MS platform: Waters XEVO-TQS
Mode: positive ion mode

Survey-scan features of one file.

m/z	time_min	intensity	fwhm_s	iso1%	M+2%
331.559	1.95	1.1e7	28	-	-
214.813	1.95	1.1e7	79	-	-
333.543	1.95	9.2e6	32	-	-
305.060	1.95	7.6e6	35	-	-
304.612	1.95	7.2e6	32	-	-
305.252	2.00	7.2e6	32	-	-
305.124	2.00	7.2e6	32	-	-
352.616	2.00	6.9e6	19	-	-
172.698	2.00	6.1e6	25	-	-
216.861	2.06	1.2e7	79	-	-
304.484	2.06	1.0e7	35	-	-
218.910	2.06	7.9e6	28	-	-
304.932	2.06	7.4e6	32	-	-
201.180	2.06	7.0e6	22	-	-
199.260	2.21	9.9e6	51	-	-
304.804	2.21	7.2e6	25	-	-
304.868	2.21	7.0e6	22	-	-
167.257	2.21	5.5e6	22	-	-
278.882	2.27	5.6e6	16	-	-
421.742	2.58	6.0e6	19	-	-
421.678	2.58	5.2e6	19	-	-
394.860	2.64	6.4e6	19	-	-
198.364	2.64	5.1e6	19	-	-
118.934	2.69	4.2e6	16	-	-
119.126	2.74	5.1e6	22	-	-
597.756	2.74	5.0e6	13	-	-
118.421	2.79	9.9e6	22	-	-
145.112	2.85	1.3e7	35	-	-
154.712	2.85	1.0e7	28	-	-
179.866	2.85	7.9e6	19	-	-
154.840	2.90	1.3e7	28	-	-
267.297	2.90	1.3e7	32	-	-
250.784	2.90	1.2e7	32	-	-
250.592	2.90	1.2e7	32	-	-
154.904	2.90	1.2e7	32	-	-
145.176	2.90	1.2e7	35	-	-
154.648	2.90	1.2e7	28	-	-
252.512	2.90	1.2e7	28	-	-
157.401	2.90	1.1e7	73	-	-
155.160	2.90	1.1e7	32	-	-
154.776	2.90	1.1e7	35	-	-
252.896	2.90	1.1e7	32	-	-
252.576	2.90	1.1e7	32	-	-
155.096	2.90	1.1e7	22	-	-
144.472	2.90	1.1e7	32	-	-
154.584	2.90	1.0e7	32	-	-
154.456	2.90	1.0e7	19	-	-
154.520	2.90	9.4e6	25	-	-
269.282	2.90	9.3e6	13	-	-
356.713	2.90	9.2e6	19	-	-
179.994	2.90	9.1e6	19	-	-
146.712	2.90	8.6e6	13	-	-
180.058	2.90	8.5e6	22	-	-
179.418	2.90	8.4e6	19	-	-
253.088	2.90	8.2e6	32	-	-
179.802	2.90	8.0e6	19	-	-
268.257	2.90	8.0e6	25	-	-
179.610	2.90	8.0e6	19	-	-
180.122	2.90	7.8e6	22	-	-
179.738	2.90	6.9e6	28	-	-
208.989	2.95	1.2e7	28	-	-
201.180	2.95	1.1e7	54	-	-
104.852	2.95	8.1e6	22	-	-
146.904	2.95	7.7e6	13	-	-
268.962	2.95	7.6e6	28	-	-
104.724	2.95	7.3e6	13	-	-
263.073	3.01	1.2e7	44	-	-
159.961	3.01	1.2e7	44	-	-
166.297	3.01	1.2e7	28	-	-
209.053	3.01	1.2e7	28	-	-
204.380	3.01	1.2e7	25	-	-
262.497	3.01	1.2e7	28	-	-
286.563	3.01	1.1e7	25	-	-
208.605	3.01	1.1e7	25	-	-
209.117	3.01	1.1e7	28	-	-
160.153	3.01	1.1e7	41	-	-
174.554	3.01	1.0e7	28	-	-
200.476	3.01	8.2e6	35	-	-
209.181	3.01	7.7e6	35	-	-
167.193	3.06	1.2e7	22	-	-
166.489	3.06	1.2e7	25	-	-
174.746	3.06	1.2e7	22	-	-
160.089	3.06	1.2e7	28	-	-
159.705	3.06	1.2e7	44	-	-
174.682	3.06	1.2e7	35	-	-
175.130	3.06	1.1e7	19	-	-
201.052	3.06	1.1e7	57	-	-
175.066	3.06	1.1e7	32	-	-
206.429	3.06	9.1e6	22	-	-
159.577	3.06	9.1e6	38	-	-
200.540	3.06	9.0e6	51	-	-
174.490	3.06	8.6e6	32	-	-
175.194	3.06	7.9e6	32	-	-
159.449	3.06	7.5e6	28	-	-
141.463	3.11	1.2e7	28	-	-
125.974	3.11	1.2e7	16	-	-
182.939	3.11	1.2e7	32	-	-
185.179	3.11	1.2e7	16	-	-
185.947	3.11	1.2e7	25	-	-
185.883	3.11	1.2e7	16	-	-
156.056	3.11	1.2e7	13	-	-
142.231	3.11	1.1e7	22	-	-
182.811	3.11	1.1e7	32	-	-
142.999	3.11	1.0e7	13	-	-
185.819	3.11	1.0e7	19	-	-
247.072	3.11	9.5e6	19	-	-
142.871	3.11	8.4e6	13	-	-
186.011	3.16	1.3e7	19	-	-
252.640	3.16	1.2e7	32	-	-
246.880	3.16	1.2e7	19	-	-
124.886	3.16	1.2e7	16	-	-
182.875	3.16	1.2e7	47	-	-
185.755	3.16	1.2e7	16	-	-
182.619	3.16	1.1e7	32	-	-
251.040	3.16	1.1e7	28	-	-
184.475	3.16	1.1e7	13	-	-
124.694	3.16	1.1e7	16	-	-
184.539	3.16	1.1e7	28	-	-
186.075	3.16	1.1e7	22	-	-
250.464	3.16	1.1e7	32	-	-
125.206	3.16	1.0e7	13	-	-
246.816	3.16	1.0e7	32	-	-
124.630	3.16	9.9e6	13	-	-
143.063	3.16	9.8e6	13	-	-
246.688	3.16	9.8e6	19	-	-
246.944	3.16	9.6e6	19	-	-
185.243	3.16	9.5e6	13	-	-
186.139	3.16	9.5e6	13	-	-
185.691	3.16	9.4e6	16	-	-
185.627	3.16	9.3e6	13	-	-
246.560	3.16	9.0e6	16	-	-
303.972	3.16	8.7e6	60	-	-
246.752	3.16	8.4e6	22	-	-
124.566	3.16	8.4e6	13	-	-
252.384	3.16	8.1e6	32	-	-
247.136	3.16	7.9e6	16	-	-
202.012	3.16	6.9e6	22	-	-
125.782	3.22	1.3e7	13	-	-
126.102	3.22	1.3e7	16	-	-
125.846	3.22	1.2e7	13	-	-
307.045	3.22	1.1e7	13	-	-
306.533	3.22	1.1e7	13	-	-
306.661	3.22	1.0e7	13	-	-
125.654	3.22	1.0e7	13	-	-
306.981	3.22	1.0e7	13	-	-
246.624	3.22	9.8e6	16	-	-
185.563	3.22	9.4e6	13	-	-
247.008	3.22	8.7e6	44	-	-
282.979	3.32	7.2e6	22	-	-
322.598	3.37	1.2e7	25	-	-
281.379	3.37	1.2e7	32	-	-
282.211	3.37	1.0e7	28	-	-
322.534	3.37	9.7e6	28	-	-
282.915	3.37	9.4e6	22	-	-
282.787	3.37	8.6e6	22	-	-
299.172	3.43	1.3e7	13	-	-
181.403	3.43	1.2e7	22	-	-
215.069	3.43	1.2e7	13	-	-
456.625	3.43	1.2e7	13	-	-
359.017	3.43	1.2e7	22	-	-
98.516	3.43	1.2e7	13	-	-
143.511	3.43	1.1e7	13	-	-
141.271	3.43	1.1e7	13	-	-
358.313	3.43	1.0e7	22	-	-
214.877	3.48	1.2e7	16	-	-
358.377	3.48	1.2e7	22	-	-
214.493	3.48	1.2e7	13	-	-
360.041	3.48	7.0e6	25	-	-
359.913	3.48	6.9e6	28	-	-
332.519	3.53	9.4e6	22	-	-
359.785	3.53	8.3e6	16	-	-
331.687	3.53	7.7e6	32	-	-
178.714	3.59	7.2e6	21	-	-
178.842	3.59	6.8e6	21	-	-
178.970	3.59	6.1e6	57	-	-
161.753	3.59	5.3e6	70	-	-
241.951	3.59	5.2e6	16	-	-
179.098	3.59	5.0e6	51	-	-
347.880	3.64	1.2e7	18	-	-
348.008	3.64	1.1e7	18	-	-
347.688	3.64	1.1e7	18	-	-
347.560	3.64	9.8e6	21	-	-
348.072	3.64	8.0e6	21	-	-
178.778	3.64	6.7e6	24	-	-
360.169	3.64	6.0e6	31	-	-
360.297	3.64	5.6e6	24	-	-
360.873	3.64	4.9e6	21	-	-
118.165	3.69	1.2e7	92	-	-
347.752	3.69	1.1e7	18	-	-
347.944	3.69	1.1e7	18	-	-
347.816	3.69	8.9e6	21	-	-
347.496	3.69	8.9e6	18	-	-
348.136	3.69	8.2e6	21	-	-
395.052	3.69	6.5e6	43	-	-
347.432	3.69	6.4e6	18	-	-
360.489	3.69	6.3e6	31	-	-
161.625	3.69	5.2e6	76	-	-
360.937	3.69	5.1e6	24	-	-
347.368	3.69	4.8e6	24	-	-
360.425	3.69	3.8e6	37	-	-
335.719	3.74	6.6e6	28	-	-
219.230	3.74	6.5e6	21	-	-
394.988	3.74	5.9e6	67	-	-
394.668	3.74	5.4e6	60	-	-
395.180	3.74	5.0e6	60	-	-
394.604	3.74	4.5e6	82	-	-
360.617	3.74	3.8e6	21	-	-
361.001	3.74	3.2e6	18	-	-
118.101	3.80	1.3e7	92	-	-
218.461	3.80	1.2e7	24	-	-
117.781	3.80	1.2e7	98	-	-
118.229	3.80	1.1e7	98	-	-
117.717	3.80	1.0e7	79	-	-
219.166	3.80	1.0e7	24	-	-
218.397	3.80	9.5e6	24	-	-
118.293	3.80	8.1e6	92	-	-
218.333	3.80	5.0e6	21	-	-
236.831	3.80	3.9e6	21	-	-
178.010	3.80	3.8e6	79	-	-
252.576	3.80	3.5e6	60	-	-
144.792	3.80	2.7e6	28	-	-
252.832	3.80	2.5e6	73	-	-
144.664	3.80	2.5e6	73	-	-
117.909	3.89	1.3e7	82	-	-
117.589	3.89	6.8e6	89	-	-
394.924	3.89	5.2e6	70	-	-
177.818	3.89	4.9e6	60	-	-
177.882	3.89	4.9e6	73	-	-
177.946	3.89	4.2e6	92	-	-
394.476	3.89	3.9e6	24	-	-
177.498	3.89	3.8e6	57	-	-
177.562	3.89	3.3e6	73	-	-
178.074	3.89	3.2e6	73	-	-
422.126	3.89	3.2e6	24	-	-
395.116	3.94	4.1e6	101	-	-
165.977	3.94	3.8e6	51	-	-
427.886	3.94	3.8e6	25	-	-
427.822	3.94	3.1e6	16	-	-
421.870	3.94	3.0e6	51	-	-
427.630	3.94	2.9e6	16	-	-
250.656	3.94	2.6e6	63	-	-
166.041	3.94	2.6e6	57	-	-
394.732	3.99	5.9e6	60	-	-
118.357	3.99	4.5e6	82	-	-
465.777	3.99	3.8e6	39	-	-
269.602	3.99	2.9e6	19	-	-
465.841	3.99	2.7e6	80	-	-
270.050	3.99	2.6e6	41	-	-
177.626	4.04	4.1e6	73	-	-
182.875	4.04	3.7e6	60	-	-
162.201	4.04	3.5e6	39	-	-
183.195	4.04	3.2e6	54	-	-
465.649	4.04	3.0e6	16	-	-
125.078	4.04	2.7e6	42	-	-
252.896	4.04	2.6e6	26	-	-
282.979	4.04	2.4e6	19	-	-
182.683	4.04	2.3e6	16	-	-
465.713	4.04	2.2e6	13	-	-
267.681	4.10	3.4e6	54	-	-
182.811	4.10	3.0e6	45	-	-
252.512	4.10	2.7e6	26	-	-
166.873	4.10	2.7e6	23	-	-
421.550	4.10	2.5e6	16	-	-
359.017	4.10	2.5e6	58	-	-
165.529	4.10	2.1e6	30	-	-
183.131	4.15	3.8e6	57	-	-
256.224	4.15	3.6e6	42	-	-
167.001	4.15	3.3e6	23	-	-
178.522	4.15	3.2e6	73	-	-
465.905	4.15	3.2e6	55	-	-
466.097	4.15	3.0e6	19	-	-
332.711	4.15	2.9e6	13	-	-
214.621	4.15	2.8e6	55	-	-
250.976	4.15	2.7e6	45	-	-
125.142	4.15	2.7e6	49	-	-
250.720	4.15	2.7e6	63	-	-
267.425	4.15	2.4e6	45	-	-
282.211	4.15	2.3e6	30	-	-
251.040	4.15	2.3e6	55	-	-
124.822	4.20	4.4e6	48	-	-
422.062	4.20	3.3e6	34	-	-
164.441	4.20	3.3e6	38	-	-
183.899	4.20	3.1e6	49	-	-
214.877	4.20	3.1e6	49	-	-
359.081	4.20	3.0e6	30	-	-
117.525	4.20	2.8e6	49	-	-
126.038	4.20	2.7e6	26	-	-
267.617	4.20	2.6e6	60	-	-
144.984	4.20	2.5e6	61	-	-
144.216	4.20	2.4e6	52	-	-
374.378	4.20	2.2e6	30	-	-
240.095	4.20	2.0e6	36	-	-
117.653	4.26	8.7e6	86	-	-
256.096	4.26	5.1e6	49	-	-
421.678	4.26	3.7e6	63	-	-
256.289	4.26	3.6e6	45	-	-
179.226	4.26	3.5e6	33	-	-
414.445	4.26	3.5e6	30	-	-
177.754	4.26	3.3e6	79	-	-
239.839	4.26	3.2e6	39	-	-
414.765	4.26	3.2e6	55	-	-
414.509	4.26	3.0e6	52	-	-
166.233	4.26	2.8e6	42	-	-
250.400	4.26	2.8e6	30	-	-
374.570	4.26	2.7e6	16	-	-
267.553	4.26	2.7e6	30	-	-
159.193	4.26	2.6e6	20	-	-
159.065	4.26	2.4e6	42	-	-
297.252	4.26	2.1e6	30	-	-
200.924	4.26	2.1e6	23	-	-
118.037	4.31	1.2e7	101	-	-
124.310	4.31	4.9e6	39	-	-
141.527	4.31	4.9e6	30	-	-
162.009	4.31	4.8e6	73	-	-
372.650	4.31	3.5e6	42	-	-
183.067	4.31	3.4e6	33	-	-
125.910	4.31	3.2e6	39	-	-
257.249	4.31	3.0e6	26	-	-
414.381	4.31	3.0e6	36	-	-
126.102	4.31	2.9e6	20	-	-
158.617	4.31	2.8e6	26	-	-
239.775	4.31	2.8e6	17	-	-
373.034	4.31	2.7e6	17	-	-
241.567	4.31	2.6e6	20	-	-
141.271	4.31	2.6e6	39	-	-
372.842	4.31	2.5e6	36	-	-
163.609	4.31	2.5e6	23	-	-
214.109	4.31	2.4e6	58	-	-
215.133	4.31	2.4e6	55	-	-
240.991	4.31	2.2e6	17	-	-
124.950	4.38	4.5e6	42	-	-
214.813	4.38	3.8e6	49	-	-
213.981	4.38	3.7e6	52	-	-
124.886	4.38	3.7e6	33	-	-
281.443	4.38	3.4e6	30	-	-
125.014	4.38	3.2e6	39	-	-
124.758	4.38	3.2e6	54	-	-
241.951	4.38	3.1e6	23	-	-
215.069	4.38	3.1e6	42	-	-
338.727	4.38	3.0e6	33	-	-
159.129	4.38	2.9e6	45	-	-
158.553	4.38	2.8e6	33	-	-
165.593	4.38	2.7e6	49	-	-
158.489	4.38	2.7e6	23	-	-
213.533	4.38	2.7e6	45	-	-
239.967	4.38	2.6e6	26	-	-
415.021	4.38	2.6e6	39	-	-
145.048	4.38	2.5e6	74	-	-
252.960	4.38	2.5e6	33	-	-
414.317	4.38	2.5e6	36	-	-
166.553	4.38	2.4e6	33	-	-
239.647	4.38	1.9e6	30	-	-
166.617	4.38	1.7e6	26	-	-
214.685	4.43	4.2e6	42	-	-
214.941	4.43	4.2e6	45	-	-
255.392	4.43	3.5e6	52	-	-
213.853	4.43	3.5e6	52	-	-
213.789	4.43	3.4e6	42	-	-
214.493	4.43	3.2e6	39	-	-
213.661	4.43	3.1e6	52	-	-
171.738	4.43	2.8e6	42	-	-
372.714	4.43	2.7e6	30	-	-
98.772	4.43	2.5e6	52	-	-
139.287	4.43	2.4e6	55	-	-
358.441	4.43	2.2e6	17	-	-
214.749	4.49	4.2e6	42	-	-
214.045	4.49	3.9e6	36	-	-
177.690	4.49	3.4e6	42	-	-
358.953	4.49	3.0e6	33	-	-
414.957	4.49	2.9e6	33	-	-
239.903	4.49	2.8e6	30	-	-
237.727	4.49	2.8e6	42	-	-
124.694	4.49	2.7e6	42	-	-
144.792	4.49	2.3e6	54	-	-
332.967	4.49	2.0e6	32	-	-
278.882	4.49	1.9e6	22	-	-
239.711	4.54	3.0e6	36	-	-
182.747	4.54	2.9e6	54	-	-
99.028	4.54	2.8e6	20	-	-
255.328	4.54	2.6e6	39	-	-
167.129	4.54	2.6e6	36	-	-
182.683	4.54	2.5e6	25	-	-
372.586	4.54	2.3e6	42	-	-
184.155	4.54	2.1e6	19	-	-
372.522	4.54	2.0e6	16	-	-
372.970	4.54	1.9e6	19	-	-
213.917	4.59	3.5e6	49	-	-
414.893	4.59	2.4e6	42	-	-
179.866	4.59	1.7e6	35	-	-
214.173	4.64	2.2e6	19	-	-
332.775	4.64	1.7e6	25	-	-
267.873	4.64	1.6e6	16	-	-
179.994	4.70	2.2e6	16	-	-
213.597	4.75	3.2e6	61	-	-
179.226	4.75	2.6e6	19	-	-
303.780	4.75	1.8e6	19	-	-
421.550	4.75	1.8e6	38	-	-
159.001	4.75	1.6e6	13	-	-
171.866	4.75	1.5e6	25	-	-
358.505	4.80	2.4e6	25	-	-
